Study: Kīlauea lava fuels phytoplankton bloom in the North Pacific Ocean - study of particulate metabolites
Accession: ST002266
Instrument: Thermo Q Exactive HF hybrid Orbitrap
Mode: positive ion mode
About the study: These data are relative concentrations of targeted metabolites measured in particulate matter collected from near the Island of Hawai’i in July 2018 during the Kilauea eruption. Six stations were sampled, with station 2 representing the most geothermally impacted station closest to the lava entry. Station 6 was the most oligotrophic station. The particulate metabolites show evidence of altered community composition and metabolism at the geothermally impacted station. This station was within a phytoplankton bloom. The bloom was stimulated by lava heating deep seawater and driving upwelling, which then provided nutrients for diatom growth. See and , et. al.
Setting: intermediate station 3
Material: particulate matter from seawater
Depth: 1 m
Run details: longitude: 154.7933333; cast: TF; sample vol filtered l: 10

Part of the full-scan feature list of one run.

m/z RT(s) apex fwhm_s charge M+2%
125.9613 154 3.8e4 33 - -
171.1016 154 6.6e4 4 - -
135.1017 154 4.3e4 22 - -
214.9004 155 5.8e4 17 - -
258.0424 155 6.4e4 7 - -
245.1861 155 1.7e5 4 - -
180.9899 155 1.1e5 460 - -
230.1057 155 3.8e4 6 - -
179.1311 156 7.3e4 6 - -
256.0444 156 6.2e4 7 - -
222.5922 156 4.8e4 3 - -
104.1074 156 3.7e4 25 - -
105.0339 156 3.6e4 86 - -
214.0639 156 5.4e4 18 - -
230.0848 156 3.6e4 6 - -
141.9836 157 7.3e4 7 - -
295.1654 157 8.5e4 4 - -
233.1121 157 3.5e4 14 - -
180.5747 157 4.6e4 7 - -
191.0308 158 9.0e4 3 - -
328.2232 158 5.1e4 4 - -
200.9913 158 4.6e4 11 - -
124.0414 159 3.3e5 10 - -
94.5472 159 9.8e4 11 - -
99.0141 159 9.2e4 4 - -
206.0673 159 8.1e4 4 - -
291.1058 159 5.0e4 40 - -
141.9834 159 7.3e4 4 - -
324.1919 159 4.2e4 6 - -
213.2833 160 6.1e4 17 - -
180.5746 160 3.8e4 3 - -
216.0960 161 1.4e5 15 - -
111.5222 161 4.8e4 14 - -
149.0234 162 4.9e5 13 - -
99.0142 163 8.3e4 6 - -
148.0186 163 4.6e5 299 - -
141.9836 163 7.6e4 4 - -
172.9961 163 3.9e4 5 - -
245.1588 165 7.6e4 4 - -
111.5221 165 4.6e4 7 - -
